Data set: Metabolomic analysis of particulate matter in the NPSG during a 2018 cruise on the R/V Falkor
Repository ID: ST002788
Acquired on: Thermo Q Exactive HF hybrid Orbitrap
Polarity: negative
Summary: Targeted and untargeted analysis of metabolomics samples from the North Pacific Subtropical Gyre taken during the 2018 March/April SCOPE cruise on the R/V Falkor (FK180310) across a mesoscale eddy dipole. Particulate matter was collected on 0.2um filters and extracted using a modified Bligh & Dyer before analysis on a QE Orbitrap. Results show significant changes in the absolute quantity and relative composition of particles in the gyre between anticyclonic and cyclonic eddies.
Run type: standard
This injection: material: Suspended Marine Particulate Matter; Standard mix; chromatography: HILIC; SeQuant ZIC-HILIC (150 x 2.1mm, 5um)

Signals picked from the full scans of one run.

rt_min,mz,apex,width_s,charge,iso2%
20.78,60.983,9.6e5,7,-,-
20.84,61.001,6.8e5,5,-,-
20.87,68.013,1.9e6,5,-,-
20.87,145.051,1.4e6,6,-,-
20.87,94.979,1.3e6,47,-,-
20.87,148.051,1.1e6,6,-,-
20.87,92.024,1.1e6,6,-,-
20.87,66.009,8.5e5,6,-,-
20.87,65.997,7.3e5,4,-,-
20.88,107.035,2.9e6,18,-,-
20.88,132.056,1.5e6,17,-,-
20.88,122.035,9.5e5,7,-,-
20.88,134.035,8.6e5,6,-,-
20.90,172.976,1.2e6,18,-,-
20.91,238.949,1.1e6,13,1,29
20.93,140.965,5.5e6,20,1,17
20.93,60.983,8.6e5,6,-,-
20.96,156.942,1.3e6,20,-,-
20.97,60.967,9.6e5,4,-,-
20.97,304.921,6.7e5,12,-,-
20.97,61.017,6.7e5,8,-,-
20.99,182.955,1.2e6,28,-,-
21.02,60.983,1.0e6,6,-,-
21.03,180.957,9.0e6,25,1,-
21.03,246.930,8.3e6,36,1,14
21.03,286.923,3.0e6,36,-,-
21.03,259.920,6.7e5,15,-,-
21.05,312.902,4.5e6,36,-,-
21.05,378.874,1.7e6,36,-,-
21.05,222.915,1.0e6,28,-,-
21.05,262.908,8.4e5,31,-,-
21.05,484.836,7.8e5,22,-,-
21.06,292.905,8.9e5,17,2,-
21.06,345.888,8.4e5,19,-,-
21.08,398.870,8.0e5,20,1,-
21.12,60.983,1.1e6,11,-,-
21.14,352.894,3.8e6,35,1,-
21.15,418.866,3.9e6,34,-,-
21.15,328.879,7.2e5,36,-,-
21.17,239.929,6.9e5,30,-,-
21.18,131.035,8.9e5,5,-,-
21.18,118.040,7.3e5,11,-,-
21.20,136.051,1.1e6,6,-,-
21.20,163.062,9.1e5,5,-,-
21.20,313.903,7.9e5,35,-,-
21.20,175.062,6.7e5,11,-,-
21.21,283.906,2.9e6,33,-,-
21.21,364.874,8.7e5,28,-,-
21.21,451.852,7.1e5,20,1,-
21.23,250.920,3.4e6,32,-,-
21.23,590.803,7.8e5,20,-,-
21.23,311.892,6.8e5,28,-,-
21.24,337.390,1.3e6,29,-,-
21.24,458.859,1.3e6,32,1,-
21.24,419.867,7.5e5,32,-,-
21.26,356.885,6.6e6,28,-,-
21.26,409.867,5.8e6,27,-,-
21.26,442.852,2.9e6,26,1,-
21.26,304.403,1.3e6,30,-,-
21.26,480.853,8.4e5,22,-,-
21.27,229.935,2.4e6,28,-,-
21.27,189.942,1.1e6,28,-,-
21.27,569.314,9.0e5,21,-,-
21.27,291.895,8.4e5,32,-,-
21.27,450.842,6.8e5,23,-,-
21.27,130.040,6.8e5,4,-,-
21.30,357.386,1.6e6,27,2,-
21.32,80.011,5.8e6,32,-,-
21.32,389.871,5.1e6,27,-,-
21.33,441.864,1.5e6,23,-,-
21.33,463.351,1.3e6,27,-,-
21.33,304.902,8.8e5,34,-,-
21.33,269.928,7.7e5,21,-,-
21.35,303.903,5.2e6,31,-,-
21.35,568.813,3.2e6,22,-,-
21.35,230.936,1.4e6,27,-,-
21.35,844.722,1.2e6,13,1,-
21.35,802.740,1.1e6,18,-,-
21.35,376.881,1.1e6,28,1,-
21.35,61.001,1.1e6,35,-,-
21.35,496.336,1.1e6,26,2,-
21.35,643.792,9.5e5,18,-,-
21.35,655.285,8.5e5,20,-,-
21.36,206.949,5.4e6,29,-,-
21.36,632.793,5.0e6,19,1,-
21.36,579.810,4.8e6,19,1,-
21.36,685.775,4.5e6,20,1,-
21.36,515.832,4.0e6,24,2,-
21.36,791.740,2.2e6,14,-,-
21.36,145.983,1.5e6,31,-,-
21.36,727.759,1.3e6,19,-,-
21.36,560.317,1.2e6,14,-,-
21.36,390.871,1.1e6,27,-,-
21.36,813.730,9.0e5,14,-,-
21.36,780.741,8.9e5,13,-,-
21.36,443.354,7.8e5,27,-,-
21.36,547.829,7.3e5,18,-,-
21.37,400.868,8.9e7,22,-,-
21.37,334.896,7.0e7,25,-,-
21.37,440.861,2.9e7,23,-,-
